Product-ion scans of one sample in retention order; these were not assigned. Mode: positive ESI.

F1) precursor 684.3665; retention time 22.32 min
{[583.2477,1.00] [639.3116,0.39] [582.2448,0.38] [527.1847,0.21] [526.1835,0.12] [581.2331,0.07] [469.0982,0.05]}

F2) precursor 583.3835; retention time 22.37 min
{[527.1852,1.00] [395.0908,0.43] [394.0885,0.39] [338.0264,0.35] [339.0276,0.33] [471.1223,0.32] [337.0229,0.29] [526.1835,0.24] [393.0851,0.16] [470.1197,0.16] [147.1166,0.11] [148.1198,0.08] [239.0464,0.07] [240.0499,0.07] [241.0512,0.04] [525.1664,0.04]}

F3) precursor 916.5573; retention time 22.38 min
{[581.2415,1.00] [525.1778,0.29] [637.3040,0.25] [393.0857,0.06] [184.0731,0.06]}

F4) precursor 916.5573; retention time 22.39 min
{[637.3688,1.00] [898.6019,0.14] [829.4976,0.05] [711.0697,0.05] [899.6332,0.05] [793.2928,0.05] [683.4508,0.04] [856.4785,0.04]}

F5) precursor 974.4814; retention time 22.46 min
{[713.5176,1.00] [731.7740,0.87] [754.5526,0.66] [732.6776,0.63] [655.4076,0.58] [927.8302,0.53] [645.5307,0.51] [661.8986,0.48] [657.6039,0.42] [477.4228,0.34] [956.9380,0.31] [577.4021,0.27] [876.5963,0.25] [715.5968,0.23] [955.5627,0.21] [374.4171,0.16] [581.6234,0.16] [466.9444,0.13] [654.6479,0.12]}

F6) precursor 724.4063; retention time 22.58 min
{[706.5105,1.00] [692.6155,0.72] [694.4545,0.68] [513.5607,0.59] [600.5581,0.47] [297.8284,0.39] [465.1652,0.38] [196.0947,0.37] [347.1329,0.32] [464.2261,0.31] [205.9865,0.29] [340.2505,0.13]}

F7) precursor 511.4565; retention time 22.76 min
{[230.1109,1.00] [493.4763,0.28] [341.2722,0.11] [425.9729,0.09] [466.4082,0.08] [479.5180,0.07] [455.0646,0.07] [340.2407,0.07] [437.0999,0.06] [365.4478,0.06] [453.3532,0.06] [229.2132,0.05] [368.9828,0.05] [451.2428,0.05] [423.2925,0.04] [269.1233,0.04] [312.2974,0.04]}

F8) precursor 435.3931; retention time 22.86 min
{[171.0962,1.00] [418.3545,0.78] [154.0251,0.42] [322.9339,0.10] [417.5135,0.06]}

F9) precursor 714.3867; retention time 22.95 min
{[669.3307,1.00] [613.2682,1.00] [369.1819,0.54] [557.2058,0.30] [313.1195,0.11] [283.1090,0.04]}

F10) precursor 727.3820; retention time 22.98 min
{[669.3297,1.00] [613.2678,0.83] [369.1818,0.40] [184.0729,0.28] [557.2068,0.15] [219.1738,0.07] [313.1226,0.05] [214.9433,0.04]}

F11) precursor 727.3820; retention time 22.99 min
{[669.3552,1.00] [628.5555,0.14] [667.4662,0.09] [668.6614,0.09] [708.3804,0.08] [629.5780,0.04]}

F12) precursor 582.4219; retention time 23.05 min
{[526.1824,1.00] [394.0883,0.40] [393.0850,0.35] [337.0228,0.31] [470.1198,0.23] [338.0261,0.21] [525.1793,0.16] [239.0460,0.09] [469.1162,0.08] [147.1167,0.07] [441.3183,0.06] [240.0489,0.04] [148.1199,0.04]}

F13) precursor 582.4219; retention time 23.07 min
{[526.1601,1.00] [524.3784,0.66] [525.2591,0.20] [397.2490,0.16] [527.1710,0.14] [441.3723,0.14] [564.4094,0.07]}

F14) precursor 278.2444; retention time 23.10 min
{[243.3020,1.00] [261.3019,0.53] [124.0572,0.17] [137.1297,0.12] [151.0209,0.11] [260.3083,0.08] [193.2280,0.07] [96.0227,0.06] [175.0904,0.06] [219.9266,0.06] [147.0737,0.04]}

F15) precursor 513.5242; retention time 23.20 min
{[257.2161,1.00] [258.2105,0.58] [256.1949,0.48]}

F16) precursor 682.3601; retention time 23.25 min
{[541.5198,1.00] [665.5892,0.79] [584.6334,0.72] [664.5905,0.58] [663.4476,0.29] [626.8082,0.26] [369.3632,0.20] [416.2649,0.19] [342.3028,0.19] [600.6740,0.18] [396.2541,0.18] [653.4297,0.13] [400.3924,0.13] [510.2849,0.12] [399.3489,0.12] [476.3351,0.12] [341.1777,0.12] [322.0981,0.11] [419.2826,0.10] [638.3438,0.09] [390.7968,0.08] [666.2358,0.07]}

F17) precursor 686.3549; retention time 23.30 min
{[184.0730,1.00] [227.1998,0.13] [341.3048,0.08] [361.0264,0.08] [668.3946,0.07] [104.1067,0.07] [402.1315,0.06] [199.1691,0.06] [357.0662,0.05] [487.2786,0.05] [133.0857,0.05] [230.1185,0.05] [346.1052,0.05] [420.1406,0.04] [359.0297,0.04]}

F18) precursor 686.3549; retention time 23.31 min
{[496.4266,1.00] [668.4294,0.99] [588.7363,0.81] [663.9312,0.58] [602.1961,0.34] [654.5184,0.34] [420.1303,0.33] [453.3519,0.28] [627.2330,0.27] [656.4784,0.26] [597.5382,0.26] [183.9720,0.19] [498.2835,0.19] [465.5017,0.19] [622.6194,0.17] [266.0520,0.17] [403.2874,0.16] [643.2908,0.12] [571.5507,0.12] [572.4911,0.09] [510.5234,0.08]}

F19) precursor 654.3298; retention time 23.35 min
{[388.1156,1.00] [567.4720,0.96] [636.7841,0.72] [545.6824,0.70] [342.1819,0.61] [441.6906,0.59] [479.3416,0.54] [240.1958,0.45] [610.4001,0.44] [283.1248,0.41] [612.5905,0.33] [389.3151,0.32] [385.2748,0.31] [543.3328,0.30] [640.9594,0.30] [465.8920,0.29] [269.2597,0.25] [278.2721,0.25] [210.1512,0.24] [293.3443,0.24] [272.0758,0.19] [448.4562,0.18]}

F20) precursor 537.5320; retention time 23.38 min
{[256.2631,1.00] [282.2786,0.30] [300.0621,0.25] [299.0607,0.23] [282.0511,0.21] [149.0443,0.21] [416.0353,0.19] [281.0517,0.15] [247.2389,0.08] [360.0246,0.07] [345.9752,0.06] [514.4830,0.05] [142.1219,0.04]}

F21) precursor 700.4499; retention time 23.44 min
{[183.9979,1.00] [682.4512,0.28] [683.4208,0.19] [559.4389,0.18] [528.2401,0.14] [601.5198,0.14] [640.2538,0.11] [434.2115,0.11] [511.2714,0.10] [673.3712,0.08] [278.2696,0.06] [574.5919,0.06] [464.2890,0.06] [602.6099,0.05] [577.5071,0.05] [280.1661,0.05] [664.4469,0.05] [603.3232,0.05] [234.2565,0.05] [641.4396,0.05] [526.1913,0.05] [644.3906,0.04]}

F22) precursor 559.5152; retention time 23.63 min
{[541.3456,1.00] [418.2838,0.34] [550.5189,0.17] [542.3745,0.15] [461.3622,0.13] [417.3712,0.07] [514.3753,0.06] [496.5571,0.05] [551.4134,0.05]}

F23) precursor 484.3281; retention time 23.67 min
{[343.3105,1.00] [341.3036,0.26] [342.3069,0.17] [184.0733,0.06] [312.3160,0.04]}

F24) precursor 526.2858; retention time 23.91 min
{[465.2346,1.00] [526.2875,0.63] [167.9794,0.26] [483.2448,0.04]}

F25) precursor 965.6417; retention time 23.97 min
{[483.3534,1.00] [484.3683,0.94] [482.3366,0.61] [947.7588,0.39] [948.7401,0.29] [464.3189,0.19] [466.3404,0.18] [465.2864,0.18] [227.1999,0.13] [342.4027,0.13] [878.5370,0.12] [341.2391,0.11] [879.4746,0.11] [904.6445,0.10] [933.6498,0.10] [946.9248,0.08] [934.8643,0.08] [929.5494,0.07] [907.5776,0.07] [896.7090,0.07] [832.6219,0.06] [906.5542,0.06]}

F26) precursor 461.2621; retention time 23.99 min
{[461.2670,1.00] [443.2448,0.89] [341.2653,0.38] [444.3616,0.18] [363.2749,0.15] [442.4103,0.07] [416.4966,0.06] [403.1772,0.05] [289.0260,0.04] [342.2115,0.04]}

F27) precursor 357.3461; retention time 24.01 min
{[269.1048,1.00] [339.1562,0.70] [297.3221,0.60] [133.1051,0.46] [281.0672,0.45] [298.9948,0.43] [311.1541,0.38] [245.2756,0.37] [151.1093,0.35] [325.1182,0.27] [114.9615,0.26] [270.0359,0.25] [203.1445,0.20] [314.9902,0.19] [144.9279,0.17] [266.9844,0.16] [340.1819,0.15] [165.1514,0.14] [175.1643,0.11] [160.9673,0.09] [238.9339,0.09]}

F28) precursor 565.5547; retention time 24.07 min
{[283.2683,1.00] [284.2609,0.53] [282.2398,0.52]}

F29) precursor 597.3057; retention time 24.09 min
{[455.1347,1.00] [342.3074,0.51] [341.3038,0.19] [350.2025,0.07] [456.3383,0.06] [317.2303,0.05]}

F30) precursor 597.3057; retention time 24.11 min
{[455.2443,1.00] [579.5866,0.17] [329.9574,0.13] [382.3782,0.12] [537.2755,0.12] [444.3586,0.11] [477.5373,0.11] [331.1340,0.11] [578.5197,0.10] [561.2550,0.09] [257.0178,0.08] [361.3967,0.08] [448.3188,0.07] [224.1777,0.07] [193.0865,0.06] [460.2455,0.06] [541.1064,0.06] [339.3658,0.06] [313.1436,0.06] [510.3463,0.05] [285.1912,0.05] [423.2766,0.05]}

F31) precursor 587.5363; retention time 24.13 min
{[569.4456,1.00] [396.3539,0.63] [570.4944,0.49] [305.2442,0.47] [304.2496,0.34] [527.4688,0.34] [395.3969,0.34] [306.1989,0.33] [447.4622,0.27] [542.4580,0.26] [499.2543,0.26] [545.3385,0.25] [489.4317,0.23] [341.2594,0.22] [319.9794,0.18] [321.0671,0.15] [471.3446,0.14] [302.0869,0.13] [544.5874,0.13] [529.3967,0.13] [551.6177,0.13] [556.7709,0.13]}

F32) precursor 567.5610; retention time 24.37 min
{[426.2894,1.00] [549.3253,0.99] [495.5044,0.75] [550.2089,0.60] [285.2727,0.49] [283.2102,0.39] [284.2052,0.16] [227.1017,0.16] [432.1970,0.15] [199.2162,0.13] [342.3234,0.13] [184.1134,0.12] [510.3087,0.10] [367.2404,0.10] [505.2897,0.10] [551.2725,0.10] [507.4451,0.10] [439.2815,0.10] [531.4909,0.09] [438.4256,0.09] [294.1189,0.09] [404.1072,0.09]}

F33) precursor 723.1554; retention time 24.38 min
{[301.2517,1.00] [184.0726,0.81] [603.5356,0.12] [120.9658,0.09] [663.2986,0.07] [458.3641,0.06] [574.4991,0.06] [292.1792,0.06] [325.3252,0.06] [719.8309,0.06] [95.8820,0.05] [323.8165,0.05] [323.8370,0.05]}

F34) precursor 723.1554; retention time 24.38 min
{[704.4678,1.00] [705.4404,0.65] [582.5789,0.55] [624.6194,0.52] [663.4192,0.38] [184.0606,0.32] [581.4965,0.23] [599.1848,0.22] [686.4777,0.19] [392.4085,0.18] [679.4164,0.17] [393.1523,0.17] [625.6354,0.16] [666.5015,0.16] [662.6860,0.15] [706.5343,0.14] [436.3708,0.14] [652.5428,0.13] [690.3926,0.12] [467.0881,0.11] [634.5989,0.11] [667.5734,0.10]}

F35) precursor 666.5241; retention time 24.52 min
{[526.1342,1.00] [648.5222,0.76] [390.2571,0.57] [649.5615,0.40] [534.2435,0.36] [623.3040,0.25] [383.3692,0.25] [586.7686,0.23] [461.5472,0.21] [382.2310,0.20] [384.3504,0.20] [181.1105,0.19] [308.9718,0.19] [568.6463,0.19] [535.1415,0.18] [569.4471,0.16] [326.2003,0.16] [550.1877,0.15] [608.7615,0.15] [631.6016,0.15] [355.3365,0.14] [559.6055,0.13]}

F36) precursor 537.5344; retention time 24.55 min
{[211.0181,1.00] [300.0620,0.70] [149.0444,0.56] [299.0612,0.56] [271.1454,0.41] [282.0502,0.34] [281.0508,0.33] [416.0355,0.28] [345.9763,0.27] [167.0546,0.18] [256.2609,0.18] [344.9767,0.15] [223.0625,0.11] [221.0853,0.10] [415.0295,0.10] [282.2760,0.09] [324.2615,0.08] [474.2968,0.07] [298.9478,0.07] [364.0353,0.07] [121.0998,0.06] [226.1747,0.06]}

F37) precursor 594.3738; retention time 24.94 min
{[482.2857,1.00] [341.3023,0.73] [464.2906,0.22] [576.4443,0.13] [392.2107,0.04]}

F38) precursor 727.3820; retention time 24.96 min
{[628.6241,1.00] [629.4861,0.77] [668.2955,0.29] [184.0656,0.27] [708.6177,0.19] [709.5630,0.17] [710.4635,0.16] [443.2965,0.12] [669.5623,0.10] [487.2923,0.10] [606.8865,0.10] [676.4230,0.09] [644.4459,0.09] [594.3425,0.09] [522.3738,0.06] [461.1072,0.06] [652.5671,0.06] [341.8804,0.06] [460.3332,0.06] [666.4338,0.05] [289.1523,0.05] [365.2775,0.05]}

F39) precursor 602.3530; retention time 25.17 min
{[602.3448,1.00] [384.1462,0.40] [165.9343,0.12] [241.0471,0.02]}

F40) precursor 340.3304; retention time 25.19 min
{[95.0854,1.00] [282.2768,0.71] [109.1012,0.59] [324.9886,0.42] [127.8437,0.38] [322.3110,0.38] [307.7445,0.34] [324.7934,0.32] [265.1141,0.31]}

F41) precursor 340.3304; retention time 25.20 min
{[280.3146,1.00] [312.1605,0.59] [325.0285,0.42] [322.2845,0.37] [269.1600,0.34] [198.9466,0.31] [159.0917,0.31] [285.2187,0.30] [267.3058,0.26] [304.1211,0.23] [151.0149,0.23] [298.2864,0.22] [189.1133,0.12] [265.2801,0.09] [85.0598,0.05]}

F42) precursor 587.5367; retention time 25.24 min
{[569.4081,1.00] [489.4248,0.95] [570.5019,0.95] [392.3988,0.68] [545.3307,0.58] [527.4030,0.58] [531.1375,0.45] [578.4718,0.37] [544.3768,0.36] [499.1660,0.35] [542.6592,0.35] [457.2582,0.30] [425.2753,0.27] [441.2576,0.27] [355.3481,0.25] [555.3962,0.24] [308.9758,0.24] [447.3109,0.24] [341.2695,0.24] [485.5651,0.23] [181.0507,0.23] [209.1157,0.21]}

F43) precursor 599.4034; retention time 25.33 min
{[220.1770,1.00] [219.1738,0.95] [221.1806,0.38] [344.1994,0.07] [313.2724,0.06]}

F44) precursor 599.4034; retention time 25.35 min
{[313.2254,1.00] [581.6059,0.45] [343.1791,0.40] [541.3333,0.28] [556.3408,0.27] [543.3232,0.25] [341.3347,0.21] [335.3244,0.19] [395.1729,0.18] [359.3529,0.11] [577.0610,0.11] [499.1906,0.10] [536.7477,0.10] [285.0029,0.09] [295.0050,0.09] [497.5051,0.09] [441.1607,0.09] [350.2084,0.08] [514.4906,0.08] [539.2294,0.08] [344.2630,0.08] [582.5776,0.08]}

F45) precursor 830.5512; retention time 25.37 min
{[812.5933,1.00] [794.5797,0.34] [183.9571,0.29] [672.4841,0.12]}

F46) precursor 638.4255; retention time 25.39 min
{[582.2442,1.00] [581.4669,0.17] [372.1865,0.07] [558.5690,0.06] [298.0135,0.06] [540.4822,0.05] [398.1167,0.05] [526.2605,0.05] [620.5170,0.04]}

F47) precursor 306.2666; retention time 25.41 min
{[288.3200,1.00] [289.3212,0.80] [149.9968,0.27] [123.0705,0.25] [278.1793,0.22] [187.1114,0.21] [236.1824,0.16] [265.1387,0.13] [271.1364,0.08] [208.1956,0.07] [260.1293,0.07] [179.2239,0.06]}

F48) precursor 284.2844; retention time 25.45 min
{[267.2255,1.00] [266.2151,0.56] [249.1882,0.52] [248.2808,0.38] [247.2249,0.07] [213.1646,0.04]}

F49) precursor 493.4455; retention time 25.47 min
{[475.3374,1.00] [421.4355,0.80] [462.7686,0.21] [435.3124,0.20] [283.1770,0.19] [467.9021,0.16] [449.3056,0.15] [260.1341,0.15] [474.6538,0.14] [345.3817,0.11] [391.2840,0.11] [418.3486,0.11] [357.3616,0.09] [375.2035,0.08] [447.4147,0.08] [415.1291,0.07] [470.9280,0.06] [476.0456,0.06] [279.2967,0.05] [437.3436,0.05] [403.1178,0.05] [433.2502,0.04]}

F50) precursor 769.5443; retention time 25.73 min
{[726.4153,1.00] [761.0824,0.71] [751.5493,0.47] [628.5609,0.39] [634.9720,0.31] [485.2696,0.25] [671.5786,0.20] [752.6409,0.19] [465.3533,0.18] [547.4878,0.16] [355.8589,0.12] [725.4922,0.12] [223.1413,0.10] [710.5072,0.10] [455.3777,0.09] [629.4943,0.09] [224.1229,0.08] [762.4130,0.07] [709.1932,0.07] [711.7765,0.07] [377.8378,0.06] [695.1138,0.06]}

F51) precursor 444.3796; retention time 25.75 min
{[399.3690,1.00] [381.4181,0.46] [426.5033,0.34] [427.4971,0.34] [384.3367,0.15] [359.2186,0.14] [311.3638,0.10] [304.3377,0.10] [325.3694,0.09] [301.1926,0.09] [339.1962,0.08] [173.0663,0.08] [346.8571,0.07] [363.4301,0.07] [276.2102,0.07] [400.1698,0.06] [353.3034,0.06] [416.4724,0.05] [402.8488,0.05] [221.0996,0.05] [340.2847,0.05] [137.0019,0.05]}

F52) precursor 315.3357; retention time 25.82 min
{[297.2258,1.00] [298.2836,0.44] [269.0918,0.33] [187.1490,0.25] [287.3448,0.25] [241.1560,0.19] [213.2591,0.17] [273.2320,0.13] [185.1625,0.12] [230.2327,0.12] [177.1206,0.11] [237.0465,0.08] [245.1812,0.06] [226.2684,0.05] [259.3183,0.05] [179.1286,0.05] [219.0867,0.04] [232.0522,0.04] [252.0127,0.04]}

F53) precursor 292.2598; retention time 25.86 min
{[274.2922,1.00] [275.2018,0.80] [236.1506,0.44] [222.0738,0.42] [144.9527,0.25] [234.1031,0.23] [257.2722,0.23] [162.0108,0.21] [95.0800,0.15] [232.1133,0.13] [156.0825,0.12] [246.0843,0.12] [233.0314,0.12] [151.0016,0.11] [206.9908,0.11] [221.1254,0.10] [133.9529,0.09] [176.0442,0.09] [149.1767,0.09] [262.1456,0.08] [173.0993,0.08] [165.0518,0.07]}

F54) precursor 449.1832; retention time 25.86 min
{[294.3150,1.00] [295.3185,0.41] [117.0098,0.20] [147.0202,0.07] [243.0177,0.06]}

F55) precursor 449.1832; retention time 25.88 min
{[242.9655,1.00] [417.1343,0.26] [295.3302,0.25] [393.0845,0.12] [147.0518,0.07] [294.2852,0.05]}

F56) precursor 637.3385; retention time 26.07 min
{[353.1874,1.00] [581.2804,0.99] [637.3419,0.88] [525.2189,0.27] [165.0310,0.15] [297.1249,0.14] [241.0623,0.08]}

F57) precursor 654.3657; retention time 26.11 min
{[593.1813,1.00] [636.3348,0.87] [251.0692,0.75] [610.5300,0.71] [416.2184,0.69] [227.2734,0.60] [567.3464,0.59] [611.3366,0.58] [398.3207,0.54] [343.9116,0.50] [449.3666,0.44] [169.1068,0.42] [592.0961,0.41] [200.1808,0.40] [637.4729,0.40] [536.4000,0.37] [389.8486,0.37] [450.2110,0.34] [531.4219,0.32] [606.5441,0.32] [240.1660,0.30] [314.2805,0.28]}

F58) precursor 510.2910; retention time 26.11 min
{[449.2392,1.00] [510.2917,0.61] [167.9793,0.47] [467.2498,0.04]}

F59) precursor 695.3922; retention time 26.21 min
{[637.3397,1.00] [581.2769,0.34] [353.1859,0.21] [184.0724,0.11] [525.2126,0.07] [506.3487,0.06] [117.0908,0.06] [284.1617,0.05]}

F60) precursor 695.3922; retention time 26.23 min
{[637.4241,1.00] [676.4589,0.18] [596.5452,0.12] [662.4009,0.12] [677.3832,0.12] [638.4540,0.11] [570.3000,0.10] [666.1083,0.10] [678.2825,0.09] [651.4678,0.08] [543.5502,0.08] [479.3400,0.08] [572.3294,0.07] [612.1183,0.07] [411.3531,0.07] [634.1318,0.06] [548.4227,0.06] [438.1927,0.06] [437.4307,0.05] [506.4606,0.05] [355.2447,0.05] [465.2747,0.04]}

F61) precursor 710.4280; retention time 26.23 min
{[637.3400,1.00] [581.2776,0.40] [353.1864,0.22] [710.4321,0.09] [569.4200,0.09] [525.2149,0.06]}

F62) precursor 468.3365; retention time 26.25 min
{[296.3214,1.00] [294.3147,0.55] [314.3319,0.43] [295.3183,0.37] [450.3234,0.32] [468.3342,0.26] [312.3254,0.18] [394.2975,0.14] [313.3287,0.14]}

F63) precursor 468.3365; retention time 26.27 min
{[450.3137,1.00] [449.3293,0.22] [314.2945,0.15] [313.2636,0.09] [312.3115,0.08] [425.2548,0.06]}

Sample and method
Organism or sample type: Mus musculus
Instrument: LTQ Orbitrap Velos
This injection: treatment: West Nile virus E218A mutant; method: LC-MS/MS lipidomics, positive mode, C18 150 mm; material: brain cortex; strain: C57BL/6J; extract: MPLEx chloroform/methanol, lipid phase; time: 4 days
Data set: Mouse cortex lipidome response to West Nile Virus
